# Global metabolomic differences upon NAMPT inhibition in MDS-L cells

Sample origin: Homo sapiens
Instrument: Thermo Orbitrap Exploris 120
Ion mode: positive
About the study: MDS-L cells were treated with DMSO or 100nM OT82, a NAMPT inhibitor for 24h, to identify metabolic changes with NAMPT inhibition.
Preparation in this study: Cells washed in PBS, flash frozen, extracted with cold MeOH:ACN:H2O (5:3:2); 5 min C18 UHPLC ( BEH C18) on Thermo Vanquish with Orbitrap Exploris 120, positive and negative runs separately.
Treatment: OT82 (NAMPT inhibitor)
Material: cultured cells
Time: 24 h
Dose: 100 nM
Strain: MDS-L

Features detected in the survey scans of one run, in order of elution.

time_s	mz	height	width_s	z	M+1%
258	128.107	3.8e4	3	-	-
258	108.023	5.2e4	4	-	-
258	89.003	4.8e4	3	-	-
258	188.458	3.7e4	6	-	-
258	275.960	3.5e4	20	-	-
258	74.033	3.0e4	4	-	-
258	100.014	2.1e5	2	-	-
258	143.959	8.9e4	4	-	-
258	69.994	4.6e4	7	-	-
258	98.502	4.0e4	2	-	-
258	98.060	3.8e4	12	-	-
258	295.871	3.7e4	18	-	-
258	213.983	3.6e4	6	-	-
258	114.066	3.4e4	3	-	-
258	165.991	3.3e4	6	-	-
258	118.029	3.0e4	1	-	-
258	160.965	3.4e4	6	-	-
258	317.900	3.3e4	6	-	-
258	98.524	3.0e4	2	-	-
259	119.086	4.6e5	35	-	-
259	113.029	9.2e4	7	-	-
259	78.500	8.5e4	8	-	-
259	125.964	6.7e4	10	-	-
259	363.790	5.0e4	10	-	-
259	112.021	4.7e4	1	-	-
259	154.979	4.5e4	2	-	-
259	119.516	4.8e4	3	-	-
259	248.901	4.1e4	9	-	-
259	98.016	1.4e5	3	-	-
260	181.996	9.1e4	4	-	-
260	133.975	8.8e4	2	-	-
260	271.894	4.1e4	2	-	-
260	253.216	3.4e4	1	-	-
260	119.523	3.0e4	2	-	-
260	163.491	3.0e4	5	-	-
260	89.011	8.1e4	11	-	-
260	117.027	4.5e4	2	-	-
260	87.506	4.4e4	3	-	-
260	131.967	3.4e4	6	-	-
260	101.012	7.4e4	2	-	-
260	179.493	5.5e4	2	-	-
260	106.022	4.0e4	6	-	-
260	102.010	3.9e4	4	-	-
260	96.961	1.0e5	2	-	-
260	177.975	6.1e4	4	-	-
260	74.032	4.0e4	2	-	-
260	104.030	3.4e4	3	-	-
260	408.788	3.3e4	2	-	-
261	119.029	1.5e5	2	-	-
261	134.973	3.8e4	21	-	-
261	172.018	3.3e4	5	-	-
261	154.486	3.2e4	5	-	-
261	113.030	7.6e4	3	-	-
261	139.041	3.5e4	4	-	-
261	100.014	2.1e5	2	-	-
261	133.975	8.2e4	6	-	-
261	117.028	4.2e4	4	-	-
261	138.055	3.2e4	4	-	-
261	112.021	4.5e4	2	-	-
261	110.009	4.0e4	2	-	-
261	114.961	3.6e4	6	-	-
262	203.085	2.0e5	18	1	17
262	98.016	1.1e5	2	-	-
262	101.012	9.4e4	4	-	-
262	143.959	8.4e4	4	-	-
262	96.011	3.9e4	2	-	-
262	162.967	3.6e4	2	-	-
262	86.060	3.6e4	7	-	-
262	181.996	6.6e4	2	-	-
262	156.065	3.5e4	8	-	-
262	80.050	4.9e4	10	-	-
262	98.523	3.5e4	3	-	-
262	193.999	3.4e4	9	-	-
262	167.977	3.0e4	5	-	-
262	151.937	4.0e4	2	-	-
262	163.133	3.6e4	5	-	-
262	152.071	3.3e4	5	-	-
263	179.493	3.8e4	2	-	-
263	189.980	3.5e4	5	-	-
263	127.039	3.7e5	15	-	-
263	357.952	4.0e4	3	-	-
263	190.979	3.6e4	4	-	-
263	186.131	3.4e4	5	-	-
263	166.004	3.2e4	4	-	-
263	111.044	3.1e4	4	-	-
263	119.517	5.4e4	5	-	-
263	87.506	4.6e4	3	-	-
264	249.593	3.6e4	3	-	-
264	201.983	3.0e4	2	-	-
264	177.975	3.6e4	13	-	-
264	113.518	3.6e4	4	-	-
264	100.014	1.9e5	4	-	-
264	296.860	3.0e4	9	-	-
264	98.016	1.2e5	3	-	-
264	94.546	4.4e4	18	-	-
264	131.162	3.6e4	12	-	-
264	115.050	3.5e4	6	-	-
264	314.850	3.0e4	4	-	-
265	259.402	4.1e4	8	-	-
265	69.495	3.8e4	3	-	-
265	273.892	3.5e4	4	-	-
265	85.029	3.3e4	5	-	-
265	264.873	3.1e4	4	-	-
265	101.012	8.8e4	2	-	-
265	149.988	8.8e4	10	-	-
265	113.029	5.5e4	2	-	-
265	78.500	4.3e4	4	-	-
265	102.013	3.1e4	3	-	-
265	87.044	3.0e4	2	-	-
265	119.086	4.2e5	2	-	-
265	143.034	9.5e4	13	-	-
265	181.996	6.8e4	3	-	-
265	119.536	3.9e4	4	-	-
265	289.966	3.7e4	4	-	-
265	179.991	3.1e4	6	-	-
265	112.021	4.0e4	4	-	-
266	119.029	1.1e5	4	-	-
266	113.029	4.6e4	2	-	-
266	241.216	3.2e4	6	-	-
266	117.028	3.7e4	9	-	-
266	370.355	3.6e4	4	-	-
266	190.967	3.1e4	4	-	-
266	127.039	3.7e5	3	-	-
266	112.520	1.4e5	3	-	-
266	143.959	1.0e5	6	-	-
266	264.943	4.2e4	8	-	-
266	146.961	3.4e4	9	-	-
267	99.515	1.0e5	3	-	-
267	111.522	2.8e5	13	-	-
267	248.901	3.1e4	10	-	-
267	181.996	5.8e4	2	-	-
267	172.996	5.5e4	8	-	-
267	100.014	1.9e5	2	-	-
267	179.493	3.7e4	4	-	-
267	170.985	3.4e4	23	-	-
267	140.070	3.3e4	2	-	-
268	156.991	2.5e5	3	-	-
268	155.987	3.2e4	3	-	-
268	169.006	3.1e4	4	-	-
268	119.029	1.1e5	3	-	-
268	87.505	3.9e4	3	-	-
268	149.953	3.1e4	6	-	-
268	96.011	3.0e4	2	-	-
268	78.500	4.0e4	7	-	-
268	339.860	3.3e4	4	-	-
269	113.035	3.2e4	4	-	-
269	252.886	3.1e4	1	-	-
269	181.996	5.2e4	1	-	-
269	101.060	3.5e4	1	-	-
269	74.531	3.3e4	2	-	-
269	89.002	3.2e4	5	-	-
270	98.016	8.7e4	2	-	-
270	79.021	5.7e4	7	-	-
270	148.958	3.6e4	3	-	-
270	231.916	4.7e4	17	-	-
271	101.012	7.6e4	4	-	-
271	78.500	4.0e4	4	-	-
271	115.050	3.1e4	5	-	-
271	143.959	8.0e4	2	-	-
271	112.520	1.2e5	2	-	-
271	119.029	1.1e5	4	-	-
271	98.016	8.1e4	2	-	-
271	99.011	2.8e5	2	-	-
271	69.495	4.2e4	3	-	-
271	114.066	3.2e4	17	-	-
272	156.991	1.9e5	11	-	-
272	113.030	6.1e4	5	-	-
272	139.003	3.5e4	10	-	-
272	206.938	3.3e4	27	-	-
272	151.075	3.5e4	9	-	-
272	160.965	5.5e4	5	-	-
272	120.027	3.8e4	1	-	-
272	299.889	3.4e4	3	-	-
272	146.165	3.0e4	8	-	-
273	127.039	4.2e5	5	-	-
273	101.012	7.6e4	2	-	-
273	143.959	8.7e4	4	-	-
273	73.065	3.2e4	7	-	-
274	87.506	4.7e4	5	-	-
274	91.025	3.3e4	1	-	-
274	289.966	3.0e4	11	-	-
274	100.014	2.1e5	8	-	-
274	79.021	7.3e4	7	-	-
274	69.994	4.2e4	16	-	-
274	241.216	3.0e4	4	-	-
274	78.500	4.1e4	5	-	-
275	101.011	8.9e4	3	-	-
275	181.996	5.9e4	4	-	-
275	117.982	3.0e4	5	-	-
275	119.536	3.3e4	2	-	-
275	87.506	4.8e4	2	-	-
275	168.999	3.2e4	11	-	-
276	112.520	7.0e4	4	-	-
277	111.044	3.9e4	11	-	-
277	112.021	3.7e4	5	-	-
278	115.964	2.6e5	3	-	-
278	125.530	3.4e4	4	-	-
278	140.070	3.0e4	3	-	-
278	68.993	4.8e5	2	-	-
278	113.029	4.4e4	3	-	-
278	96.515	4.3e4	8	-	-
278	87.505	4.1e4	4	-	-
278	78.500	3.5e4	2	-	-
278	143.959	1.1e5	5	-	-
278	101.011	8.6e4	5	-	-
279	172.996	3.7e4	6	-	-
279	306.892	3.3e4	8	-	-
279	200.991	2.9e4	6	-	-
279	98.016	6.0e4	1	-	-
279	112.520	6.6e4	2	-	-
280	217.999	3.0e4	2	-	-
280	67.996	3.1e4	3	-	-
280	87.506	4.3e4	5	-	-
280	181.996	4.4e4	2	-	-
280	179.493	4.2e4	9	-	-
280	177.975	3.4e4	12	-	-
281	98.016	5.3e4	2	-	-
281	90.507	4.7e5	2	-	-
281	112.520	7.3e4	4	-	-
281	83.039	4.5e4	3	-	-
281	117.028	3.5e4	5	-	-
281	68.993	4.7e5	2	-	-
281	100.014	2.2e5	10	-	-
281	181.996	4.3e4	3	-	-
281	151.075	3.0e4	11	-	-
282	78.500	3.3e4	1	-	-
282	113.029	5.1e4	3	-	-
283	89.002	3.3e4	10	-	-
283	119.029	8.4e4	5	-	-
283	87.506	4.0e4	2	-	-
284	161.970	8.8e4	3	-	-
284	78.500	3.3e4	5	-	-
284	128.107	3.0e4	10	-	-
285	119.029	7.3e4	3	-	-
285	95.044	3.5e4	6	-	-
285	136.076	3.0e4	29	-	-
285	68.993	4.5e5	6	-	-
285	181.996	4.8e4	2	-	-
285	113.029	4.2e4	8	-	-
285	97.992	3.4e4	11	-	-
285	160.965	3.0e4	18	-	-
285	119.517	3.3e4	2	-	-
286	163.984	3.2e4	5	-	-
286	112.520	5.4e4	3	-	-
286	87.505	3.0e4	3	-	-
286	143.959	9.6e4	4	-	-
286	98.016	6.2e4	2	-	-
286	94.546	3.1e4	13	-	-
286	172.996	3.0e4	6	-	-
287	177.975	3.0e4	7	-	-
287	289.966	3.5e4	9	-	-
288	140.071	3.1e4	3	-	-
289	156.102	3.1e4	9	-	-
289	173.081	3.0e4	28	-	-
290	181.996	4.2e4	3	-	-
290	115.964	2.2e5	5	-	-
290	86.060	3.3e4	15	-	-
290	112.520	5.9e4	1	-	-
290	101.012	6.7e4	1	-	-
291	143.959	8.8e4	4	-	-
291	112.520	5.8e4	3	-	-
291	68.993	3.7e5	7	-	-
291	95.044	3.2e4	9	-	-
291	143.082	3.2e4	20	-	-
292	100.014	2.1e5	7	-	-
292	119.029	7.1e4	6	-	-
292	181.996	4.2e4	3	-	-
294	112.520	6.4e4	4	-	-
294	84.960	3.0e4	5	-	-
295	113.029	3.5e4	2	-	-
295	138.980	3.0e4	19	-	-
295	172.097	3.1e4	5	-	-
296	119.029	8.8e4	3	-	-
296	181.996	4.0e4	1	-	-
296	68.993	3.4e5	1	-	-
296	98.016	5.4e4	5	-	-
299	79.021	5.3e4	14	-	-
